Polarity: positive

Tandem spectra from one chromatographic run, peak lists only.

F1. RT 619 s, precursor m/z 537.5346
282.2795 100.0
537.5389 68.1
299.3020 25.6
281.2926 19.2
283.2836 9.9
449.0380 5.7
381.8105 5.3
203.0495 5.2
217.0787 5.0
212.8786 4.8
132.9795 4.7
283.2476 4.7
253.2533 4.3
336.8013 4.3
187.0578 4.0
318.7843 3.7
469.7563 3.7
481.3713 3.7
245.9037 3.5
494.9764 3.5
236.8879 3.3
469.3242 3.3

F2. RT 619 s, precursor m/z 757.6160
757.6179 100.0
755.5184 42.7
755.1828 42.3
754.8411 31.0
755.8420 13.6
753.7729 8.5
754.1806 7.8
273.1726 4.9
679.5086 4.9
737.4973 4.8
389.2540 4.5
754.5344 4.5
680.4552 4.2
756.0428 4.1
621.4137 3.9
400.2676 3.8
725.4944 3.6
634.4493 3.5
344.8978 3.4
700.0045 3.4

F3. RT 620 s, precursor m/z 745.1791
745.1757 100.0
741.5084 90.1
725.4966 45.0
741.1733 34.0
725.8286 31.7
726.1631 30.8
741.8410 29.4
742.5226 19.8
117.0905 17.2
740.8477 15.9
742.8517 14.9
742.7484 14.2
726.4902 14.0
741.4418 12.6
743.5168 12.4
742.1652 12.2
741.2236 11.5
172.1042 11.3
407.3310 10.8
743.1970 10.8
115.0761 10.3
704.2139 10.3

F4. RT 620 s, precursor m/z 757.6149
757.6140 100.0
754.8412 39.2
755.1797 39.2
755.5230 26.5
755.8500 18.6
753.5218 8.1
756.0399 7.0
725.8265 4.7
496.3373 4.5
525.3493 4.4
755.0283 4.0
496.8391 4.0
390.2581 3.9
563.3683 3.9
660.9993 3.9
372.2426 3.7
754.4981 3.7
115.0735 3.6
554.3647 3.6
749.7133 3.6
754.3397 3.6

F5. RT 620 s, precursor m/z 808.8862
808.8820 100.0
806.5699 52.2
804.5521 29.7
807.0714 28.5
789.2167 27.6
805.2195 26.1
788.8931 24.3
805.5840 24.0
760.5317 21.6
759.8669 18.6
806.9754 18.3
789.5373 17.7
725.8314 16.5
805.2846 14.7
612.4022 13.8
759.5129 12.3
804.2189 11.7
330.8897 11.4
547.1663 11.4
760.1816 11.1
83.0860 10.8
296.8581 10.8

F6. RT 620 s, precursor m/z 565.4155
565.4218 100.0
563.3807 10.4
562.5311 7.9
247.8328 5.7
103.0131 5.5
257.0709 5.1
524.9138 5.1
231.0903 4.8
285.1974 4.1
264.9788 3.9
465.1148 3.9
305.0850 3.8
350.8208 3.8
385.1785 3.8
371.1731 3.6
433.0083 3.6
562.3868 3.6
163.0780 3.4
248.9906 3.4
281.3145 3.4
328.3336 3.4
390.9559 3.4

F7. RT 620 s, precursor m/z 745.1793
745.1763 100.0
741.1790 33.5
725.8278 27.7
741.5087 27.1
726.1522 17.1
741.8406 16.7
742.5158 11.6
725.4857 10.8
743.1228 9.2
743.1856 8.9
726.8401 8.1
742.1783 8.1
175.1286 7.6
679.4631 7.6
743.5024 7.6
726.4972 6.9
738.5325 6.9
734.9355 6.3
195.1557 5.9
496.8322 5.9
545.3678 5.9
740.5102 5.7

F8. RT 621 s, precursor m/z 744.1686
740.5054 100.0
740.8413 77.6
741.1766 31.5
740.1723 31.0
744.1691 22.6
741.5095 13.8
725.8339 10.7
725.4940 6.7
742.5445 5.6
741.8515 4.0
447.2956 3.6
525.3435 3.6
611.9272 3.1

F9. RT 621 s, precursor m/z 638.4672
638.4636 100.0
633.9312 10.1
151.1004 7.2
254.0828 7.2
380.2512 7.2
474.3859 7.2
636.0187 7.2
85.1004 7.0
466.9336 7.0
305.1310 6.6
409.7766 6.6
551.3535 6.6
636.5888 5.9
290.9555 5.7
447.2832 5.5
353.8771 5.3
367.2083 5.3
634.9197 5.3
307.0841 5.0
435.8112 5.0
465.2958 5.0
533.3543 5.0

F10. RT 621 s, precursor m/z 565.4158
565.4150 100.0
284.7280 5.5
562.5273 5.4
321.1448 4.5
259.0893 3.9
562.3517 3.7
312.7364 3.6
310.3166 3.5
330.8358 3.5
117.0918 3.4
209.0803 3.2
395.2283 3.1
563.4451 3.1
80.9585 3.0
97.1023 2.9
293.1743 2.8
282.1410 2.5
313.2581 2.5
400.0456 2.5
131.1098 2.4
335.1912 2.4
339.1639 2.4

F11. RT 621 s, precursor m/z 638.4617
638.4636 100.0
636.8013 11.3
634.6680 11.1
438.7879 10.1
561.3562 10.1
325.2096 8.5
409.9847 8.5
635.4317 8.5
445.2867 8.3
334.2029 7.6
599.8814 7.6
307.2494 7.1
526.8379 7.1
634.9297 7.1
589.9044 6.8
635.1777 6.8
620.5214 6.6
635.6844 6.6
125.1320 6.1
297.1627 5.9
620.8987 5.9
595.2225 5.7

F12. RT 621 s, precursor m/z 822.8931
822.8967 100.0
818.8941 22.4
819.5685 21.5
821.0507 12.5
818.5579 11.4
820.5656 11.2
803.5391 11.0
819.5292 11.0
803.8759 10.8
821.2329 10.1
804.2216 9.9
819.2044 9.9
233.1699 9.5
273.2347 9.2
753.0228 9.2
784.5528 9.2
405.2390 9.0
820.2273 8.8
798.5714 8.0
547.3578 7.5
774.5308 7.3
764.8372 7.1

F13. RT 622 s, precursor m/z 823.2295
823.2310 100.0
821.2486 15.7
821.5746 13.3
819.2335 11.7
774.1953 6.6
820.6003 6.6
803.8734 6.4
725.4888 6.1
819.5746 6.1
740.5214 6.0
808.8268 5.2
803.5423 4.7
804.2104 4.5
427.2914 4.4
422.3624 4.0
769.8509 3.9
740.1691 3.6
725.8027 3.5
760.1953 3.5
820.0739 3.3
510.8247 3.0
629.3730 3.0

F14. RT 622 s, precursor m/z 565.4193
565.4183 100.0
562.5278 4.6
180.0970 4.5
562.0507 4.5
563.3757 4.3
250.9950 4.0
251.7879 4.0
229.0136 3.8
299.3076 3.8
499.0015 3.8
556.3264 3.8
167.0466 3.7
310.3151 3.7
313.2700 3.7
351.1369 3.7
492.8896 3.7
495.1084 3.7
555.9296 3.7
562.3565 3.7
328.9975 3.5
369.0497 3.5
562.4330 3.5

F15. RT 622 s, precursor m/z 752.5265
749.8383 100.0
749.5115 77.9
725.8198 70.6
737.5008 62.0
726.1574 58.9
750.5148 53.4
117.0903 47.2
547.3520 44.8
525.3510 41.7
750.1561 41.1
139.0745 40.5
726.5020 39.9
248.1631 36.2
244.1661 34.4
496.8458 32.5
467.3048 31.9
564.3743 31.9
325.7120 30.7
389.2356 29.4
750.8501 28.8
495.3080 27.6
554.3627 27.6

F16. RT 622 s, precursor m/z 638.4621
638.4644 100.0
634.9241 12.6
634.6724 11.0
386.3146 7.4
449.2848 7.2
470.3089 7.0
609.4263 7.0
299.2412 6.8
301.8537 6.6
636.4384 6.6
302.9234 6.4
454.2798 6.4
635.1814 6.4
583.2923 6.2
635.4269 6.2
214.0123 6.0
380.2412 5.6
453.2831 5.6
142.1675 5.4
367.1724 5.2
328.2613 5.0
373.2211 5.0

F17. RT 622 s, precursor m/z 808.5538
808.5560 100.0
804.5419 26.5
806.5806 15.7
804.2122 14.4
805.2143 10.4
759.5443 8.8
804.8719 8.1
805.0553 7.6
759.8539 6.7
806.0274 6.3
605.3882 6.1
805.5474 6.0
806.3181 5.9
678.2132 5.7
320.9000 5.4
503.3193 5.4
726.4827 5.3
783.3522 5.3
774.1950 5.1
803.8675 5.1
806.8688 5.1
341.0558 5.0

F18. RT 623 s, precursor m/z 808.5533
808.5498 100.0
804.5649 25.7
806.5712 25.0
806.9103 19.1
759.5131 16.2
804.8928 15.1
804.2191 11.5
805.5735 10.1
772.4814 8.8
789.1822 8.3
755.1799 7.9
745.5071 7.4
725.8262 7.1
806.0704 6.8
788.8718 6.6
273.1629 6.5
806.2511 6.5
759.8534 6.3
354.9006 6.1
570.3811 6.0
331.2364 5.8
403.2853 5.7

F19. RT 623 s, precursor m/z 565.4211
565.4191 100.0
284.2309 6.6
162.0473 5.4
313.2607 5.3
562.4096 5.3
213.0095 4.3
563.2830 4.3
111.0733 4.0
247.8257 4.0
462.9335 4.0
282.2861 3.8
324.1320 3.8
83.0866 3.7
288.0939 3.7
175.1226 3.6
394.1240 3.6
184.0350 3.4
312.9313 3.4
320.2644 3.4
327.1410 3.3
364.2329 3.3
451.2541 3.3

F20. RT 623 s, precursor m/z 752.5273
750.5038 100.0
726.1667 94.8
749.4990 62.8
157.1058 42.8
233.1710 42.8
612.4133 42.8
726.4976 37.1
750.1492 36.2
737.4958 33.3
505.3393 32.4
749.8551 32.4
583.3931 29.1
679.4766 29.1
380.7419 28.6
525.8475 28.6
223.8089 27.1
575.8720 26.7
455.9964 25.7
621.4210 24.8
99.0823 24.3
351.2234 24.3
437.2727 24.3

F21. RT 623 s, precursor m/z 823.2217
823.2291 100.0
819.2278 9.5
774.1846 7.0
819.5574 6.8
818.8777 6.6
117.0900 5.8
821.0725 5.6
820.8880 5.5
821.2540 5.2
554.8740 4.7
770.1865 4.6
821.3654 4.4
186.1243 4.1
627.9079 3.9
821.5688 3.9
797.8559 3.8
565.9263 3.7
641.7968 3.7
740.4891 3.7
133.0844 3.6
237.1546 3.6
293.1360 3.6

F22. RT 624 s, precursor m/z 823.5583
823.5650 100.0
821.5763 22.1
821.9042 12.2
821.2454 11.1
819.5776 6.6
819.2189 5.9
803.5607 5.6
769.5106 5.4
820.5747 5.2
820.9062 4.9
726.1639 4.7
710.2144 4.6
768.9830 4.5
326.8750 4.3
774.8614 4.3
99.0832 4.2
725.3140 3.9
441.9574 3.7
547.8738 3.7
746.1806 3.7
808.1863 3.6
295.1948 3.5

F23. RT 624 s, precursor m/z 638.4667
638.4659 100.0
636.7699 6.9
634.9247 5.9
589.2836 4.3
635.4106 4.3
335.1953 4.2
197.1184 4.0
511.8412 4.0
634.6771 3.9
380.2573 3.8
447.2774 3.3
636.4835 3.3
267.1842 3.2
417.0495 3.1
591.9440 3.1
610.0510 3.1
611.3885 3.1
636.3484 3.1
177.0848 3.0
504.8217 3.0
542.6951 3.0
261.1276 2.8

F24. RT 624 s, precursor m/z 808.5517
808.5524 100.0
804.5448 17.2
806.5629 14.5
806.9052 12.4
789.2131 8.6
789.8719 8.6
774.5203 8.2
759.5228 8.0
804.2191 7.7
744.8381 6.8
804.8815 6.7
805.5973 6.7
318.3780 5.9
792.4439 5.3
760.2016 5.0
99.0825 4.9
533.3436 4.9
720.1620 4.6
793.8719 4.3
291.2051 4.2
101.0972 4.1
601.2701 4.1

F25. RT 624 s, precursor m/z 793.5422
789.5436 100.0
789.8724 81.5
793.5405 56.7
790.2144 47.4
789.2078 28.3
774.5286 24.9
791.5871 18.1
774.2051 17.1
791.8784 17.1
740.5001 14.4
445.2676 11.7
726.1536 10.9
765.1219 10.5
735.1683 10.1
741.1739 10.1
582.8859 9.3
791.5402 9.3
208.9786 9.1
790.4955 9.1
790.0720 8.0
518.3436 7.8
739.5007 7.8

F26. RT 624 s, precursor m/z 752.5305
749.8381 100.0
749.4983 98.5
750.1546 69.9
467.3063 64.0
726.1609 58.8
612.4101 54.4
402.2634 50.7
725.8411 49.3
409.2716 47.1
680.4619 46.3
438.2969 45.6
554.3810 45.6
306.2051 44.8
575.4107 44.8
467.7955 42.7
117.0904 40.4
351.2259 36.8
447.2787 36.8
518.8444 36.8
382.7939 36.0
670.4605 36.0
99.0814 35.3

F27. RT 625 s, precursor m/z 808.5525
808.5527 100.0
804.5549 19.3
806.5738 14.8
759.8498 12.1
759.5226 9.1
788.8707 7.0
806.9147 6.7
760.5135 6.6
805.5339 5.2
634.4442 5.0
805.2134 4.9
789.2157 4.4
805.9939 4.4
428.2764 4.2
713.4679 4.2
329.2014 4.1
673.9185 4.1
769.5318 4.1
301.1638 4.0
424.7693 4.0
567.3853 4.0
744.6226 4.0

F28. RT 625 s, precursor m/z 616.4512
616.4514 100.0
475.9917 26.0
331.9503 24.7
540.0056 24.0
287.9492 22.3
413.9759 20.6
267.9411 19.6
614.4678 18.6
117.0922 17.6
125.9899 17.6
245.9312 17.2
243.9338 16.6
613.7535 16.6
246.9215 15.9
614.1038 15.5
477.9868 14.2
137.0687 13.9
467.3136 13.5
276.9838 13.2
143.1007 12.8
509.4425 12.8
527.3574 12.8

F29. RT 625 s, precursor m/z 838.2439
838.2331 100.0
836.5870 39.4
836.2528 19.6
795.5347 14.1
783.8608 13.7
834.5956 13.2
835.5812 12.8
834.9071 11.9
835.9068 10.6
267.8447 9.9
545.0374 8.6
788.8685 8.4
828.3514 8.4
361.2093 8.2
759.5181 8.2
237.1503 7.9
469.2558 7.9
186.1227 7.7
325.2196 7.7
836.0958 7.5
289.1257 7.0
363.9047 6.8

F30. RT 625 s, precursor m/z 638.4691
638.4649 100.0
632.7515 7.7
233.0872 7.1
635.4303 7.1
634.8940 6.9
293.1957 6.7
475.9365 6.5
537.3606 6.1
635.7532 6.1
363.9133 5.6
633.8047 5.6
636.7886 5.6
81.0864 5.4
182.0877 5.4
333.2105 5.4
343.1626 5.4
195.1408 5.2
193.0807 5.0
399.2646 5.0
595.0236 5.0
621.4249 5.0
634.1940 5.0
